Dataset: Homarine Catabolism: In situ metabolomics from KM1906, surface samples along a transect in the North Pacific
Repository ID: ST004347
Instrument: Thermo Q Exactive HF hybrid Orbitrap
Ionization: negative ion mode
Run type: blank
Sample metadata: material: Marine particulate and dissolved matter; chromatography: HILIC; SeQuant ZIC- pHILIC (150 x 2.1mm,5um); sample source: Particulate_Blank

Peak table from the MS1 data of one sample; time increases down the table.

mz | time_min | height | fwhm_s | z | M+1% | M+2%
74.961 | 8.97 | 1.0e5 | 28 | - | - | -
336.327 | 8.97 | 6.0e4 | 13 | - | - | -
71.013 | 8.97 | 5.7e4 | 16 | - | - | -
168.916 | 8.99 | 7.4e4 | 18 | - | - | -
268.762 | 8.99 | 6.4e4 | 24 | - | - | -
80.929 | 8.99 | 3.9e4 | 8 | - | - | -
177.837 | 9.00 | 2.3e5 | 24 | - | - | -
170.832 | 9.00 | 2.2e5 | 47 | - | - | -
375.869 | 9.00 | 2.1e5 | 26 | - | - | -
158.908 | 9.00 | 2.0e5 | 23 | - | - | -
373.872 | 9.00 | 1.5e5 | 20 | - | - | -
194.905 | 9.00 | 1.1e5 | 14 | - | - | -
150.066 | 9.00 | 8.2e4 | 6 | - | - | -
293.176 | 9.00 | 7.5e4 | 8 | - | - | -
228.070 | 9.00 | 7.0e4 | 26 | - | - | -
359.855 | 9.00 | 6.2e4 | 14 | - | - | -
234.898 | 9.00 | 4.8e4 | 9 | - | - | -
212.132 | 9.02 | 8.5e4 | 27 | - | - | -
188.903 | 9.02 | 8.0e4 | 43 | - | - | -
173.842 | 9.03 | 3.1e5 | 28 | - | - | -
232.901 | 9.03 | 3.0e5 | 21 | - | - | -
377.866 | 9.03 | 1.1e5 | 22 | - | - | -
167.836 | 9.03 | 1.1e5 | 35 | - | - | -
201.113 | 9.03 | 7.6e4 | 12 | - | - | -
96.008 | 9.03 | 6.3e4 | 21 | - | - | -
187.061 | 9.03 | 5.1e4 | 25 | - | - | -
211.931 | 9.05 | 1.8e5 | 33 | - | - | -
171.067 | 9.05 | 1.8e5 | 21 | - | - | -
231.904 | 9.05 | 1.1e5 | 24 | - | - | -
270.759 | 9.05 | 7.1e4 | 21 | - | - | -
63.961 | 9.05 | 4.3e4 | 21 | - | - | -
61.001 | 9.07 | 1.5e5 | 19 | - | - | -
176.817 | 9.07 | 6.8e4 | 7 | - | - | -
232.797 | 9.07 | 6.2e4 | 22 | - | - | -
228.806 | 9.07 | 5.3e4 | 32 | - | - | -
154.946 | 9.08 | 2.2e5 | 60 | - | - | -
172.830 | 9.08 | 1.3e5 | 47 | - | - | -
212.928 | 9.08 | 1.2e5 | 37 | - | - | -
268.901 | 9.08 | 9.0e4 | 27 | - | - | -
473.283 | 9.08 | 8.6e4 | 43 | - | - | -
95.975 | 9.08 | 8.2e4 | 26 | - | - | -
338.895 | 9.08 | 6.6e4 | 29 | - | - | -
168.835 | 9.10 | 1.7e5 | 45 | - | - | -
130.956 | 9.10 | 1.7e5 | 56 | - | - | -
145.051 | 9.11 | 3.0e5 | 15 | - | - | -
91.029 | 9.11 | 3.0e5 | 6 | - | - | -
92.024 | 9.11 | 2.8e5 | 6 | - | - | -
65.013 | 9.11 | 2.4e5 | 7 | - | - | -
134.035 | 9.11 | 2.3e5 | 6 | - | - | -
163.062 | 9.11 | 2.0e5 | 8 | - | - | -
148.051 | 9.11 | 2.0e5 | 10 | - | - | -
68.013 | 9.11 | 1.9e5 | 9 | - | - | -
159.066 | 9.11 | 1.8e5 | 7 | - | - | -
65.997 | 9.11 | 1.7e5 | 5 | - | - | -
82.040 | 9.11 | 1.6e5 | 7 | - | - | -
335.902 | 9.11 | 1.1e5 | 31 | - | - | -
173.082 | 9.11 | 9.1e4 | 16 | - | - | -
212.235 | 9.11 | 8.3e4 | 8 | - | - | -
72.992 | 9.11 | 6.9e4 | 15 | - | - | -
137.035 | 9.11 | 6.1e4 | 22 | - | - | -
211.912 | 9.13 | 1.3e5 | 4 | - | - | -
364.889 | 9.13 | 1.2e5 | 67 | - | - | -
227.036 | 9.13 | 9.7e4 | 48 | - | - | -
61.017 | 9.13 | 8.8e4 | 9 | - | - | -
366.886 | 9.13 | 7.9e4 | 12 | - | - | -
518.849 | 9.13 | 5.3e4 | 13 | - | - | -
148.112 | 9.13 | 4.6e4 | 15 | - | - | -
136.877 | 9.14 | 3.5e5 | 42 | - | - | -
287.911 | 9.14 | 1.8e5 | 45 | - | - | -
233.924 | 9.14 | 1.0e5 | 20 | - | - | -
116.892 | 9.14 | 8.1e4 | 27 | - | - | -
215.022 | 9.14 | 5.9e4 | 6 | - | - | -
171.831 | 9.14 | 5.1e4 | 7 | - | - | -
185.021 | 9.14 | 5.0e4 | 24 | - | - | -
179.867 | 9.14 | 4.8e4 | 7 | - | - | -
169.833 | 9.16 | 1.1e5 | 43 | - | - | -
289.909 | 9.16 | 7.2e4 | 35 | - | - | -
140.871 | 9.17 | 1.3e5 | 31 | - | - | -
61.998 | 9.17 | 1.0e5 | 5 | - | - | -
227.202 | 9.17 | 5.3e4 | 12 | - | - | -
123.901 | 9.17 | 3.7e4 | 8 | - | - | -
76.958 | 9.17 | 3.6e4 | 16 | - | - | -
222.815 | 9.19 | 7.6e4 | 28 | - | - | -
121.099 | 9.19 | 7.4e4 | 12 | - | - | -
346.871 | 9.19 | 7.2e4 | 16 | - | - | -
235.121 | 9.19 | 4.3e4 | 9 | - | - | -
174.954 | 9.19 | 4.1e4 | 7 | - | - | -
124.001 | 9.19 | 3.5e4 | 12 | - | - | -
132.867 | 9.20 | 3.4e5 | 77 | - | - | -
380.906 | 9.20 | 1.2e5 | 51 | - | - | -
173.957 | 9.20 | 6.9e4 | 23 | - | - | -
114.894 | 9.20 | 6.6e4 | 20 | - | - | -
115.003 | 9.20 | 5.8e4 | 6 | - | - | -
310.901 | 9.20 | 3.7e4 | 9 | - | - | -
214.080 | 9.22 | 2.3e5 | 16 | - | - | -
224.812 | 9.22 | 1.4e5 | 30 | - | - | -
190.900 | 9.22 | 6.5e4 | 25 | - | - | -
334.878 | 9.22 | 5.5e4 | 19 | - | - | -
379.909 | 9.22 | 5.4e4 | 46 | - | - | -
336.899 | 9.23 | 3.6e5 | 61 | 1 | 25 | -
94.956 | 9.23 | 2.3e5 | 75 | - | - | -
396.865 | 9.23 | 7.6e4 | 38 | - | - | -
227.040 | 9.23 | 6.9e4 | 5 | - | - | -
293.176 | 9.23 | 6.0e4 | 16 | - | - | -
112.984 | 9.23 | 4.4e4 | 12 | - | - | -
169.097 | 9.23 | 4.0e4 | 39 | - | - | -
440.872 | 9.25 | 1.2e5 | 36 | - | - | -
439.876 | 9.25 | 7.3e4 | 24 | - | - | -
117.018 | 9.25 | 7.2e4 | 6 | - | - | -
234.921 | 9.25 | 7.0e4 | 57 | - | - | -
290.906 | 9.25 | 5.7e4 | 16 | - | - | -
390.886 | 9.26 | 1.0e5 | 28 | - | - | -
86.024 | 9.26 | 8.2e4 | 14 | - | - | -
328.168 | 9.26 | 7.4e4 | 12 | - | - | -
157.011 | 9.26 | 4.9e4 | 11 | - | - | -
105.045 | 9.26 | 4.7e4 | 6 | - | - | -
134.864 | 9.28 | 2.6e5 | 72 | - | - | -
226.809 | 9.28 | 1.1e5 | 32 | - | - | -
128.034 | 9.28 | 4.5e4 | 13 | - | - | -
61.017 | 9.29 | 7.8e4 | 5 | - | - | -
259.936 | 9.29 | 5.7e4 | 8 | - | - | -
392.883 | 9.29 | 4.8e4 | 11 | - | - | -
212.015 | 9.29 | 4.8e4 | 11 | - | - | -
129.055 | 9.31 | 7.2e4 | 12 | - | - | -
190.876 | 9.31 | 7.1e4 | 40 | - | - | -
188.847 | 9.31 | 6.8e4 | 33 | - | - | -
72.992 | 9.31 | 5.1e4 | 43 | - | - | -
471.943 | 9.32 | 5.9e4 | 7 | - | - | -
435.893 | 9.32 | 5.4e4 | 17 | - | - | -
134.896 | 9.32 | 5.2e4 | 33 | - | - | -
242.176 | 9.32 | 4.0e4 | 10 | - | - | -
196.801 | 9.34 | 6.4e4 | 11 | - | - | -
414.876 | 9.34 | 5.7e4 | 32 | - | - | -
174.828 | 9.34 | 4.9e4 | 10 | - | - | -
441.872 | 9.34 | 4.8e4 | 7 | - | - | -
130.916 | 9.34 | 2.9e4 | 6 | - | - | -
311.912 | 9.35 | 3.3e5 | 62 | - | - | -
434.893 | 9.35 | 1.1e5 | 54 | - | - | -
433.896 | 9.35 | 5.5e4 | 43 | - | - | -
366.886 | 9.35 | 5.4e4 | 34 | - | - | -
178.054 | 9.35 | 4.1e4 | 15 | - | - | -
123.901 | 9.37 | 3.9e4 | 9 | - | - | -
196.064 | 9.38 | 1.4e5 | 73 | - | - | -
186.850 | 9.38 | 4.9e4 | 5 | - | - | -
76.953 | 9.40 | 3.8e4 | 8 | - | - | -
82.029 | 9.42 | 9.3e4 | 5 | - | - | -
82.040 | 9.42 | 9.2e4 | 8 | - | - | -
110.035 | 9.42 | 7.4e4 | 17 | - | - | -
137.891 | 9.42 | 4.8e4 | 13 | - | - | -
114.019 | 9.42 | 4.8e4 | 22 | - | - | -
65.013 | 9.43 | 1.0e5 | 15 | - | - | -
163.062 | 9.43 | 8.2e4 | 28 | - | - | -
173.957 | 9.43 | 4.2e4 | 5 | - | - | -
111.019 | 9.43 | 3.5e4 | 17 | - | - | -
123.934 | 9.43 | 3.0e4 | 7 | - | - | -
188.879 | 9.45 | 1.2e5 | 50 | - | - | -
170.913 | 9.45 | 8.1e4 | 48 | - | - | -
170.937 | 9.45 | 4.1e4 | 9 | - | - | -
114.925 | 9.46 | 1.2e5 | 6 | - | - | -
334.913 | 9.46 | 9.0e4 | 53 | - | - | -
93.008 | 9.46 | 6.8e4 | 20 | - | - | -
124.051 | 9.46 | 5.4e4 | 8 | - | - | -
148.863 | 9.46 | 4.4e4 | 4 | - | - | -
103.039 | 9.46 | 3.1e4 | 5 | - | - | -
257.939 | 9.48 | 1.6e5 | 5 | - | - | -
110.898 | 9.48 | 4.5e4 | 10 | - | - | -
148.112 | 9.48 | 4.2e4 | 9 | - | - | -
302.928 | 9.48 | 4.0e4 | 7 | - | - | -
128.034 | 9.48 | 3.1e4 | 21 | - | - | -
214.080 | 9.49 | 1.9e5 | 30 | - | - | -
136.862 | 9.49 | 1.2e5 | 64 | - | - | -
61.001 | 9.49 | 8.6e4 | 15 | - | - | -
186.882 | 9.49 | 8.0e4 | 66 | - | - | -
436.890 | 9.49 | 5.5e4 | 43 | - | - | -
93.019 | 9.51 | 9.1e4 | 15 | - | - | -
96.008 | 9.51 | 4.8e4 | 28 | - | - | -
130.916 | 9.51 | 3.3e4 | 5 | - | - | -
164.839 | 9.52 | 6.0e4 | 33 | - | - | -
124.001 | 9.52 | 3.1e4 | 8 | - | - | -
132.056 | 9.54 | 2.9e5 | 10 | - | - | -
105.045 | 9.54 | 5.6e4 | 12 | - | - | -
137.035 | 9.54 | 4.7e4 | 4 | - | - | -
144.869 | 9.55 | 1.2e5 | 26 | - | - | -
150.066 | 9.55 | 5.8e4 | 25 | - | - | -
141.066 | 9.55 | 5.4e4 | 8 | - | - | -
242.103 | 9.55 | 3.1e4 | 12 | - | - | -
194.803 | 9.57 | 6.2e4 | 66 | - | - | -
214.859 | 9.57 | 5.5e4 | 42 | - | - | -
108.901 | 9.58 | 6.2e4 | 108 | - | - | -
292.892 | 9.58 | 4.0e4 | 54 | - | - | -
150.886 | 9.58 | 3.7e4 | 6 | - | - | -
278.929 | 9.60 | 4.9e4 | 36 | - | - | -
88.003 | 9.60 | 4.7e4 | 14 | - | - | -
192.805 | 9.60 | 3.8e4 | 8 | - | - | -
212.861 | 9.60 | 3.4e4 | 12 | - | - | -
215.032 | 9.61 | 9.2e4 | 13 | - | - | -
132.953 | 9.63 | 7.5e4 | 31 | - | - | -
211.277 | 9.63 | 4.4e4 | 23 | - | - | -
235.931 | 9.63 | 4.0e4 | 11 | - | - | -
170.937 | 9.63 | 3.4e4 | 5 | - | - | -
435.893 | 9.63 | 3.2e4 | 6 | - | - | -
96.921 | 9.64 | 2.5e5 | 59 | - | - | -
212.877 | 9.64 | 3.8e4 | 5 | - | - | -
115.920 | 9.64 | 3.7e4 | 5 | - | - | -
257.925 | 9.66 | 2.5e5 | 62 | - | - | -
204.848 | 9.66 | 6.6e4 | 14 | - | - | -
356.916 | 9.66 | 4.5e4 | 38 | - | - | -
96.953 | 9.66 | 3.5e4 | 13 | - | - | -
439.876 | 9.66 | 3.5e4 | 11 | - | - | -
212.239 | 9.66 | 3.4e4 | 5 | - | - | -
276.932 | 9.67 | 3.6e5 | 70 | - | - | -
248.052 | 9.67 | 2.8e5 | 126 | - | - | -
61.017 | 9.67 | 6.6e4 | 7 | - | - | -
187.061 | 9.67 | 4.7e4 | 22 | - | - | -
234.931 | 9.69 | 1.3e5 | 58 | - | - | -
168.916 | 9.69 | 8.3e4 | 48 | - | - | -
107.024 | 9.69 | 6.5e4 | 20 | - | - | -
211.912 | 9.69 | 6.5e4 | 14 | - | - | -
293.176 | 9.69 | 5.6e4 | 20 | - | - | -
247.061 | 9.69 | 5.0e4 | 29 | - | - | -
259.921 | 9.70 | 1.7e5 | 59 | - | - | -
131.035 | 9.72 | 1.2e5 | 10 | - | - | -
108.919 | 9.72 | 4.1e4 | 15 | - | - | -
130.995 | 9.72 | 2.5e4 | 15 | - | - | -
188.092 | 9.73 | 6.1e4 | 22 | - | - | -
90.009 | 9.73 | 4.8e4 | 8 | - | - | -
172.910 | 9.73 | 3.6e4 | 13 | - | - | -
260.918 | 9.75 | 1.1e5 | 47 | - | - | -
227.038 | 9.75 | 6.2e4 | 8 | - | - | -
76.953 | 9.75 | 4.2e4 | 37 | - | - | -
137.891 | 9.75 | 4.0e4 | 11 | - | - | -
161.046 | 9.75 | 3.9e4 | 13 | - | - | -
124.001 | 9.75 | 2.7e4 | 8 | - | - | -
128.968 | 9.75 | 2.7e4 | 12 | - | - | -
133.051 | 9.76 | 1.1e5 | 18 | - | - | -
148.051 | 9.76 | 9.1e4 | 10 | - | - | -
277.931 | 9.76 | 8.9e4 | 35 | - | - | -
175.062 | 9.76 | 5.8e4 | 17 | - | - | -
189.077 | 9.76 | 5.0e4 | 5 | - | - | -
172.062 | 9.76 | 4.4e4 | 6 | - | - | -
198.078 | 9.76 | 3.6e4 | 13 | - | - | -
123.055 | 9.76 | 3.2e4 | 15 | - | - | -
119.024 | 9.76 | 2.8e4 | 6 | - | - | -
145.051 | 9.78 | 1.7e5 | 11 | - | - | -
275.935 | 9.78 | 1.1e5 | 45 | - | - | -
136.051 | 9.78 | 7.5e4 | 9 | - | - | -
186.078 | 9.78 | 6.4e4 | 18 | - | - | -
147.067 | 9.78 | 5.6e4 | 9 | - | - | -
165.018 | 9.78 | 4.6e4 | 14 | - | - | -
173.957 | 9.78 | 4.2e4 | 32 | - | - | -
281.248 | 9.78 | 2.5e4 | 8 | - | - | -
196.801 | 9.79 | 4.6e4 | 15 | - | - | -
144.056 | 9.79 | 3.7e4 | 8 | - | - | -
115.003 | 9.79 | 3.3e4 | 16 | - | - | -
96.959 | 9.81 | 2.8e5 | 56 | - | - | -
61.017 | 9.81 | 7.7e4 | 16 | - | - | -
137.035 | 9.81 | 4.2e4 | 12 | - | - | -
442.868 | 9.81 | 3.8e4 | 9 | - | - | -
233.934 | 9.81 | 3.3e4 | 6 | - | - | -
81.045 | 9.81 | 3.2e4 | 6 | - | - | -
214.081 | 9.82 | 1.1e5 | 7 | - | - | -
200.951 | 9.82 | 5.9e4 | 59 | - | - | -
151.039 | 9.82 | 2.8e4 | 9 | - | - | -
63.999 | 9.84 | 3.5e4 | 8 | - | - | -
358.980 | 9.84 | 2.7e4 | 6 | - | - | -
75.993 | 9.85 | 3.7e4 | 8 | - | - | -
130.860 | 9.85 | 3.6e4 | 53 | - | - | -
174.828 | 9.85 | 3.2e4 | 9 | - | - | -
107.035 | 9.87 | 2.8e5 | 5 | - | - | -
159.067 | 9.87 | 7.8e4 | 5 | - | - | -
122.035 | 9.87 | 7.5e4 | 5 | - | - | -
108.019 | 9.87 | 5.5e4 | 8 | - | - | -
125.035 | 9.87 | 5.2e4 | 14 | - | - | -
111.019 | 9.87 | 5.0e4 | 15 | - | - | -
95.024 | 9.87 | 4.5e4 | 12 | - | - | -
86.024 | 9.87 | 3.9e4 | 12 | - | - | -
96.953 | 9.88 | 4.2e4 | 10 | - | - | -
242.176 | 9.88 | 3.2e4 | 9 | - | - | -
252.942 | 9.90 | 3.0e5 | 58 | - | - | -
310.902 | 9.90 | 5.4e4 | 28 | - | - | -
302.928 | 9.90 | 4.5e4 | 9 | - | - | -
226.809 | 9.90 | 3.5e4 | 23 | - | - | -
695.332 | 9.90 | 3.4e4 | 14 | - | - | -
254.938 | 9.91 | 1.3e5 | 50 | - | - | -
236.928 | 9.91 | 5.8e4 | 50 | - | - | -
247.061 | 9.91 | 3.6e4 | 14 | - | - | -
435.893 | 9.91 | 3.1e4 | 7 | - | - | -
128.034 | 9.91 | 2.7e4 | 7 | - | - | -
100.970 | 9.93 | 2.2e4 | 13 | - | - | -
197.957 | 9.95 | 2.0e5 | 63 | - | - | -
251.945 | 9.95 | 1.1e5 | 35 | - | - | -
152.883 | 9.95 | 3.1e4 | 4 | - | - | -
95.957 | 9.95 | 2.7e4 | 6 | - | - | -
99.969 | 9.96 | 3.6e4 | 7 | - | - | -
302.981 | 9.96 | 2.2e4 | 7 | - | - | -
199.954 | 9.98 | 9.6e4 | 61 | - | - | -
188.100 | 9.98 | 4.3e4 | 11 | - | - | -
346.891 | 9.98 | 2.5e4 | 11 | - | - | -
150.066 | 9.99 | 3.5e4 | 6 | - | - | -
123.978 | 9.99 | 2.5e4 | 12 | - | - | -
135.883 | 10.01 | 8.8e4 | 60 | - | - | -
837.338 | 10.01 | 3.7e4 | 7 | - | - | -
346.879 | 10.01 | 2.7e4 | 6 | - | - | -
124.000 | 10.01 | 2.1e4 | 9 | - | - | -
130.956 | 10.02 | 1.4e5 | 70 | - | - | -
116.003 | 10.02 | 3.3e4 | 8 | - | - | -
187.097 | 10.04 | 3.6e5 | 18 | - | - | -
377.086 | 10.04 | 5.0e4 | 61 | - | - | -
339.200 | 10.04 | 2.7e4 | 10 | - | - | -
103.039 | 10.04 | 2.7e4 | 8 | - | - | -
78.966 | 10.07 | 3.9e4 | 13 | - | - | -
146.072 | 10.07 | 2.7e4 | 7 | - | - | -
730.667 | 10.07 | 2.2e4 | 5 | - | - | -
253.942 | 10.08 | 6.6e4 | 50 | - | - | -
99.925 | 10.08 | 3.1e4 | 16 | - | - | -
352.989 | 10.08 | 2.6e4 | 9 | - | - | -
195.050 | 10.10 | 9.0e4 | 63 | - | - | -
165.019 | 10.10 | 3.1e4 | 17 | - | - | -
136.880 | 10.13 | 1.0e5 | 58 | - | - | -
640.998 | 10.13 | 4.4e4 | 6 | - | - | -
658.667 | 10.13 | 3.9e4 | 14 | - | - | -
214.081 | 10.14 | 8.1e4 | 13 | - | - | -
353.988 | 10.14 | 4.5e4 | 10 | - | - | -
692.668 | 10.14 | 4.2e4 | 5 | - | - | -
114.019 | 10.14 | 2.8e4 | 20 | - | - | -
110.898 | 10.16 | 5.3e4 | 42 | - | - | -
89.968 | 10.17 | 3.6e5 | 24 | - | - | -
130.809 | 10.17 | 6.5e4 | 6 | - | - | -
128.814 | 10.17 | 6.2e4 | 11 | - | - | -
211.912 | 10.17 | 4.3e4 | 13 | - | - | -
130.966 | 10.17 | 4.2e4 | 30 | - | - | -
130.995 | 10.17 | 3.3e4 | 9 | - | - | -
278.928 | 10.17 | 3.3e4 | 10 | - | - | -
186.078 | 10.17 | 3.0e4 | 8 | - | - | -
74.961 | 10.17 | 2.4e4 | 6 | - | - | -
125.035 | 10.17 | 2.3e4 | 8 | - | - | -
128.967 | 10.19 | 4.9e4 | 12 | - | - | -
444.656 | 10.19 | 3.1e4 | 7 | - | - | -
784.337 | 10.20 | 3.5e4 | 5 | - | - | -
405.992 | 10.20 | 2.7e4 | 4 | - | - | -
173.957 | 10.22 | 3.9e4 | 11 | - | - | -
481.988 | 10.23 | 3.3e4 | 13 | - | - | -
96.921 | 10.25 | 2.2e5 | 29 | - | - | -
93.019 | 10.25 | 5.9e4 | 12 | - | - | -
802.004 | 10.25 | 5.4e4 | 12 | - | - | -
346.891 | 10.25 | 3.3e4 | 11 | - | - | -
130.501 | 10.25 | 2.8e4 | 8 | - | - | -
786.999 | 10.26 | 3.7e4 | 5 | - | - | -
247.060 | 10.26 | 2.9e4 | 5 | - | - | -
99.969 | 10.26 | 2.8e4 | 13 | - | - | -
78.950 | 10.26 | 2.6e4 | 16 | - | - | -
147.067 | 10.26 | 2.0e4 | 9 | - | - | -
514.994 | 10.28 | 4.9e4 | 10 | - | - | -
186.003 | 10.29 | 2.6e4 | 24 | - | - | -
396.865 | 10.29 | 2.5e4 | 9 | - | - | -
115.920 | 10.31 | 3.8e4 | 26 | - | - | -
604.997 | 10.32 | 4.0e4 | 12 | - | - | -
834.011 | 10.32 | 4.0e4 | 7 | - | - | -
219.045 | 10.32 | 3.2e4 | 15 | - | - | -
117.018 | 10.32 | 3.0e4 | 11 | - | - | -
92.024 | 10.34 | 9.6e4 | 5 | - | - | -
217.048 | 10.34 | 8.0e4 | 18 | - | - | -
148.051 | 10.34 | 5.5e4 | 10 | - | - | -
122.035 | 10.34 | 5.3e4 | 5 | - | - | -
227.037 | 10.34 | 4.4e4 | 10 | - | - | -
124.051 | 10.34 | 4.3e4 | 16 | - | - | -
95.024 | 10.34 | 3.2e4 | 10 | - | - | -
482.655 | 10.35 | 4.2e4 | 11 | - | - | -
174.828 | 10.35 | 2.7e4 | 12 | - | - | -
642.994 | 10.37 | 4.1e4 | 5 | - | - | -
481.322 | 10.38 | 3.4e4 | 14 | - | - | -
144.056 | 10.38 | 3.3e4 | 16 | - | - | -
445.321 | 10.40 | 3.7e4 | 8 | - | - | -
307.974 | 10.40 | 3.1e4 | 6 | - | - | -
224.038 | 10.40 | 3.0e4 | 6 | - | - | -
88.003 | 10.40 | 2.5e4 | 12 | - | - | -
99.925 | 10.41 | 2.8e4 | 7 | - | - | -
123.901 | 10.43 | 7.2e4 | 51 | - | - | -
129.091 | 10.43 | 2.7e4 | 9 | - | - | -
65.013 | 10.44 | 5.0e4 | 11 | - | - | -
125.899 | 10.44 | 4.2e4 | 29 | - | - | -
334.913 | 10.44 | 3.0e4 | 5 | - | - | -
101.023 | 10.44 | 3.0e4 | 6 | - | - | -
250.049 | 10.46 | 1.1e5 | 102 | - | - | -
91.021 | 10.46 | 2.7e4 | 16 | - | - | -
123.910 | 10.46 | 2.6e4 | 13 | - | - | -
114.019 | 10.46 | 1.9e4 | 5 | - | - | -
130.995 | 10.48 | 3.1e4 | 7 | - | - | -
822.335 | 10.48 | 2.8e4 | 6 | - | - | -
841.333 | 10.51 | 4.0e4 | 6 | - | - | -
249.055 | 10.51 | 3.4e4 | 53 | - | - | -
76.953 | 10.51 | 2.5e4 | 19 | - | - | -
679.661 | 10.52 | 3.9e4 | 11 | - | - | -
587.995 | 10.52 | 3.2e4 | 7 | - | - | -
447.318 | 10.52 | 2.9e4 | 7 | - | - | -
473.282 | 10.52 | 2.9e4 | 10 | - | - | -
623.330 | 10.54 | 6.1e4 | 4 | - | - | -
198.934 | 10.55 | 3.1e4 | 8 | - | - | -
131.277 | 10.55 | 3.1e4 | 6 | - | - | -
732.665 | 10.57 | 3.3e4 | 4 | - | - | -
